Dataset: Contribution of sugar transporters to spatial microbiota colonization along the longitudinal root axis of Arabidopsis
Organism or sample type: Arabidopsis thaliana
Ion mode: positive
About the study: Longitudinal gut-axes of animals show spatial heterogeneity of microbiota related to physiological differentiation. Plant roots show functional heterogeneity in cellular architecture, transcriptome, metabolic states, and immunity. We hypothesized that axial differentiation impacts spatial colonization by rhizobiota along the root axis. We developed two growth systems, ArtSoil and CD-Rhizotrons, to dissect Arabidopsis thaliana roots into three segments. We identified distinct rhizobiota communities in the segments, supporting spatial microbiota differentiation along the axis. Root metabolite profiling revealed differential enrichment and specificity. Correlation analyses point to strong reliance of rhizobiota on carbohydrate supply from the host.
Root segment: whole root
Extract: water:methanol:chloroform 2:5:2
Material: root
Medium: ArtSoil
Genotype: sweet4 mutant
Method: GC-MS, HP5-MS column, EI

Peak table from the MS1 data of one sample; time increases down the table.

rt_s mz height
693 317.1 2.0e3
693 191.0 4.0e3
696 220.1 1.0e4
696 218.1 8.8e3
696 243.2 4.9e3
697 207.0 7.7e3
697 295.1 5.8e3
698 341.0 4.5e3
698 355.0 3.6e3
698 281.0 2.6e3
698 267.0 2.3e3
698 219.1 6.1e3
699 215.1 2.0e3
699 159.0 2.6e3
700 83.1 3.9e3
701 244.0 1.9e3
701 130.0 1.2e4
701 232.0 3.1e3
701 115.0 5.0e3
701 362.1 3.9e3
702 292.1 7.9e3
702 220.0 4.3e3
702 205.1 4.0e3
702 102.0 2.0e3
702 204.0 4.2e3
704 383.2 4.3e3
704 83.1 2.6e3
704 169.1 3.6e3
704 201.1 2.1e3
704 142.0 1.9e3
704 169.0 3.1e3
705 129.0 4.5e3
705 247.0 2.1e3
705 198.0 3.8e3
705 257.0 2.6e3
705 304.0 2.1e3
706 100.0 3.0e3
706 156.0 2.8e3
707 184.0 6.7e3
707 110.0 5.9e3
707 70.0 5.7e3
707 224.0 3.5e3
708 134.0 1.1e4
708 116.0 3.1e3
708 84.1 1.0e4
708 250.1 9.4e3
708 91.0 8.1e3
708 104.0 4.4e3
708 118.0 3.2e3
708 132.1 8.0e3
708 105.0 7.6e3
708 146.1 6.5e3
708 117.0 6.0e3
708 159.0 2.5e3
708 114.0 2.1e3
708 205.0 1.9e3
709 102.0 3.9e3
709 144.0 2.3e3
709 83.0 2.5e3
709 153.0 2.8e3
713 85.1 5.0e3
713 113.0 2.1e3
713 71.1 6.4e3
713 99.0 2.4e3
715 128.0 2.3e3
715 141.0 2.0e3
716 159.1 1.8e4
716 116.0 9.5e3
716 143.0 3.3e3
716 244.0 2.2e3
716 117.0 1.6e4
716 234.1 1.0e4
716 205.1 1.5e4
716 191.0 4.4e3
716 118.0 3.5e3
716 231.1 3.6e3
717 217.1 1.1e4
717 218.1 5.4e3
718 155.0 2.3e3
719 227.0 4.1e3
719 211.0 1.1e4
719 344.1 2.5e3
720 129.0 3.5e3
720 283.0 4.1e3
721 157.0 3.3e3
722 156.1 7.2e3
723 327.1 6.3e3
723 254.0 3.3e3
723 179.0 2.5e3
723 174.0 2.0e3
724 295.1 2.6e3
724 244.1 2.5e3
724 310.1 2.1e3
725 217.1 1.1e4
727 159.0 3.7e3
728 186.0 2.9e3
728 188.0 2.3e3
728 170.0 2.5e3
728 143.1 2.4e3
728 216.0 1.9e3
